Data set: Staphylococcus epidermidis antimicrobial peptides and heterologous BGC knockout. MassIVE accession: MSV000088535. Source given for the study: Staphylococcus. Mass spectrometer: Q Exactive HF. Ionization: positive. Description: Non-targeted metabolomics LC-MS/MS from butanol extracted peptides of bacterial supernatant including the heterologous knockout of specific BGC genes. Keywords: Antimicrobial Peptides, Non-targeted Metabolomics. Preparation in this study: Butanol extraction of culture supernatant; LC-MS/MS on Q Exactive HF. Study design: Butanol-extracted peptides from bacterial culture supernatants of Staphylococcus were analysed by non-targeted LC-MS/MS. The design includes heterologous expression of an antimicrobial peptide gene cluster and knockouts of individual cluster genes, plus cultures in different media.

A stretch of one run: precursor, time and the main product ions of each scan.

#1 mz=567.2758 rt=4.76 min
Peak m/z	RelativeIntensity
567.273	9999
303.343	1539
256.169	1083
495.180	1077
284.200	776
523.210	762
312.233	726
57.070	664
313.240	650
297.075	540
62.965	530

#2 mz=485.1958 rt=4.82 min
Peak m/z	RelativeIntensity
485.197	9999
202.123	6464
365.118	3227
188.107	2920
231.162	2129
303.334	1891
57.071	1435
266.117	1324
309.056	1263
89.060	1193
146.060	863
441.847	777
293.024	661
283.119	606
393.253	581
188.070	568
281.024	546
335.074	492

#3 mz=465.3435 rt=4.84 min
Peak m/z	RelativeIntensity
74.097	9999
308.197	9286
57.071	6113
392.255	5903
374.244	5864
207.113	3281
224.140	1576
219.040	752
219.064	652
290.187	491
57.034	427
150.828	379
59.050	340
93.931	318

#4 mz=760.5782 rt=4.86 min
Peak m/z	RelativeIntensity
74.097	9999
217.993	1704
57.071	1459
59.050	618
89.060	474
303.330	447
67.055	316

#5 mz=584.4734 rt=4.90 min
Peak m/z	RelativeIntensity
74.097	9999
217.085	1549
57.071	1042
228.997	279
451.712	233
89.060	212
198.969	205
103.926	200
114.033	196
97.959	193

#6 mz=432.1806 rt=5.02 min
Peak m/z	RelativeIntensity
163.039	9999
375.110	3903
417.157	3423
227.057	2425
390.133	2162
217.030	1776
285.099	1578
388.116	1276
217.004	817
374.099	556
240.067	537
303.315	523
226.086	438
107.049	417
372.119	389
204.245	346

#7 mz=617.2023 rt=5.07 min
Peak m/z	RelativeIntensity
617.198	9999
360.159	4465
361.167	2420
217.234	2001
332.127	770
515.129	669
59.050	399
303.324	372
362.168	322
176.923	308
252.297	306
429.489	298
70.964	284
218.129	269
86.062	253

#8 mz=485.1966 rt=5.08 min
Peak m/z	RelativeIntensity
485.197	9999
202.123	6576
365.118	4028
188.107	2680
231.162	2234
309.057	1233
57.070	1052
335.071	602
321.056	588
383.128	503
238.159	499
53.910	420
295.039	395
214.158	361
53.912	266
230.157	258
59.928	252
120.977	242

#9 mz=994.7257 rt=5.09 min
Peak m/z	RelativeIntensity
89.060	9999
147.101	1290
303.331	947
87.045	726
431.230	660
642.967	660
776.574	635
544.586	581
463.209	533

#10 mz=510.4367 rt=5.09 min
Peak m/z	RelativeIntensity
74.097	9999
219.048	1720
57.071	1183
219.072	799
382.255	657
324.328	466

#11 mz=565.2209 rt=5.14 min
Peak m/z	RelativeIntensity
439.116	9999
411.084	4995
565.216	667
303.327	611
105.034	501
73.986	489
98.932	421
57.070	406

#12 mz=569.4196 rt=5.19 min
Peak m/z	RelativeIntensity
74.097	9999
57.071	1185
75.100	1116
451.696	630
231.287	607
298.741	573
382.223	548
75.009	542
57.089	507

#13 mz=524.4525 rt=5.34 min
Peak m/z	RelativeIntensity
74.097	9999
57.071	1084
496.833	613
495.835	585
439.848	405
303.333	369
69.070	311
95.086	307
440.845	301
114.907	289
71.086	287
157.192	259
173.120	248
75.055	247
435.055	234
150.987	226
80.067	222
67.945	216

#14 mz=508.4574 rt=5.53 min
Peak m/z	RelativeIntensity
74.097	9999
216.954	1187
57.071	1161
216.979	638
303.317	482
144.088	289
72.070	270
53.980	233

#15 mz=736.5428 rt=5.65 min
Peak m/z	RelativeIntensity
74.097	9999
57.071	1267
495.266	1130
439.204	649
551.328	596
383.141	409
607.392	367
327.079	190
663.454	117

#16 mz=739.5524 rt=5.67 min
Peak m/z	RelativeIntensity
74.097	9999
75.100	2558
57.071	1428
303.347	512
497.272	485
58.074	401
59.050	386
610.397	376
554.338	363
498.274	326
441.211	296
442.209	289
385.147	267
76.104	258
553.334	256
329.084	216
303.305	213
496.265	207

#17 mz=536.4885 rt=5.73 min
Peak m/z	RelativeIntensity
74.097	9999
57.071	1230
303.310	440
284.295	342
303.348	301
57.068	248
482.941	201
373.698	191
384.010	190
226.201	189
465.744	186
120.929	185

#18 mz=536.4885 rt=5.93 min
Peak m/z	RelativeIntensity
74.097	9999
303.324	1460
57.071	1258

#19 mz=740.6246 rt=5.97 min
Peak m/z	RelativeIntensity
74.097	9999
57.071	1362
303.329	1235
59.050	358
71.086	351
679.098	271
124.112	249
263.156	229

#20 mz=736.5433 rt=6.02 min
Peak m/z	RelativeIntensity
74.097	9999
57.071	1380
495.268	1019
439.205	726
551.328	665
383.140	388
607.389	311
303.313	246
327.081	213
185.155	176
59.050	152
197.095	118

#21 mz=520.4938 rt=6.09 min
Peak m/z	RelativeIntensity
74.097	9999
216.869	1301
57.071	1031
303.328	340
196.220	217

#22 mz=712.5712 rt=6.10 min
Peak m/z	RelativeIntensity
74.097	9999
217.148	2275
57.071	1445
217.123	815
303.339	655
59.050	546
73.029	486
393.204	427
437.263	413
80.096	352

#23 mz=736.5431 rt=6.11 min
Peak m/z	RelativeIntensity
74.097	9999
57.071	1330
495.266	1211
439.202	765
551.325	589
383.141	480
303.325	408
607.386	399
327.078	294
59.050	230
534.418	110

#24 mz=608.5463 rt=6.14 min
Peak m/z	RelativeIntensity
74.097	9999
303.324	1913
57.071	1611
177.072	605
438.258	497
584.930	489
397.170	475
243.835	421
184.842	419
65.988	386

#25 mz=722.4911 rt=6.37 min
Peak m/z	RelativeIntensity
74.097	9999
217.256	3025
57.071	1317
303.326	987
267.000	609
332.845	487
225.850	486

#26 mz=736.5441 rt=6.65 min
Peak m/z	RelativeIntensity
74.097	9999
57.071	1210
495.266	1166
439.205	604
551.328	578
607.390	516
59.050	406
383.142	381
219.024	283
73.029	235
303.329	221
219.003	200
57.034	190
327.079	173
663.459	167
406.822	123
102.984	120

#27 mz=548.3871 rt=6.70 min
Peak m/z	RelativeIntensity
74.097	9999
210.185	4602
211.189	3029
216.944	1876
217.156	1714
216.922	1694
57.071	1256
303.331	918
217.187	682
216.968	613
376.402	548
83.975	536

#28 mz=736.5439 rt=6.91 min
Peak m/z	RelativeIntensity
74.097	9999
57.071	1510
495.266	1101
551.327	743
383.140	593
439.205	534
607.392	463
219.019	308
327.079	269
59.050	251
218.998	222
303.334	171
288.309	164
428.344	157
513.375	147
64.925	131
62.987	127

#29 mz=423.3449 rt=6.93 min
Peak m/z	RelativeIntensity
423.345	9999
303.333	651
218.044	465
110.848	452
218.084	449

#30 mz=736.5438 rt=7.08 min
Peak m/z	RelativeIntensity
74.097	9999
57.071	1213
495.267	1046
551.325	586
383.139	511
439.199	472
303.330	456
607.389	253
327.079	242
425.000	176
66.992	147
384.139	141

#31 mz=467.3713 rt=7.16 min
Peak m/z	RelativeIntensity
467.372	9999
219.020	2296
78.988	610
387.467	583
346.761	551
117.031	536
227.088	533
76.936	516

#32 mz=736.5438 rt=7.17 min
Peak m/z	RelativeIntensity
74.097	9999
57.071	1457
495.267	1041
439.205	833
551.328	654
383.140	468
607.391	446
303.342	354
414.180	195
303.307	188
59.050	187
206.781	150
325.675	146

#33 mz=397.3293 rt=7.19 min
Peak m/z	RelativeIntensity
397.330	9999
219.021	2160
269.154	604
335.140	512
326.801	501
353.237	499
174.803	490
274.168	472
57.071	464
262.242	453

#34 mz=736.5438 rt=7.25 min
Peak m/z	RelativeIntensity
74.097	9999
495.265	1393
57.071	1295
439.204	804
551.327	414
303.316	316
607.392	301
383.140	225
327.077	224
581.594	182
110.898	162
303.351	155
623.958	148

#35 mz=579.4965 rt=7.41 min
Peak m/z	RelativeIntensity
579.495	9999
219.045	1123
219.021	1106
74.096	556
81.931	550
303.335	517
373.768	513
60.061	481
94.870	462
104.942	429

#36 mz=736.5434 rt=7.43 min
Peak m/z	RelativeIntensity
74.097	9999
57.071	1244
495.267	1144
551.326	603
439.202	513
303.332	448
383.141	420
607.395	404
327.080	226
384.681	197
371.667	175
672.083	169
175.855	164
442.373	157
653.084	154

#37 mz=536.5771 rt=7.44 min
Peak m/z	RelativeIntensity
536.577	9999
219.028	2328
74.097	1326
284.294	1085
303.338	824
57.071	782
520.153	687
241.100	551
85.909	530
116.058	527
109.937	509
68.974	467

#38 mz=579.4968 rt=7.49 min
Peak m/z	RelativeIntensity
579.497	9999
217.032	1667
219.026	1001
219.047	768
217.001	601
303.335	579
217.121	489
245.168	487
75.964	468
309.300	454
216.970	436
373.760	403
107.071	390

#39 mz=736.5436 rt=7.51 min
Peak m/z	RelativeIntensity
74.097	9999
57.071	1155
495.267	1025
439.204	705
551.325	692
219.034	556
383.139	513
607.396	372
303.328	372
219.013	314
647.984	196
504.298	190
618.326	174
57.073	161

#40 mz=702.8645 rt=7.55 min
Peak m/z	RelativeIntensity
226.952	9999
90.977	7568
158.964	6679
219.036	1191
362.927	506
294.940	421
55.991	302
182.992	249

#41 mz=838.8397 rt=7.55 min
Peak m/z	RelativeIntensity
226.952	9999
158.964	5869
90.977	5336
362.926	1542
294.939	503
430.914	337
226.989	171
74.097	163
334.392	146
303.352	123
59.010	114

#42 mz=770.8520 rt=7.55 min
Peak m/z	RelativeIntensity
226.952	9999
90.977	7006
158.964	6406
362.926	843
294.940	486
770.847	205
303.341	168
430.913	159
729.066	131
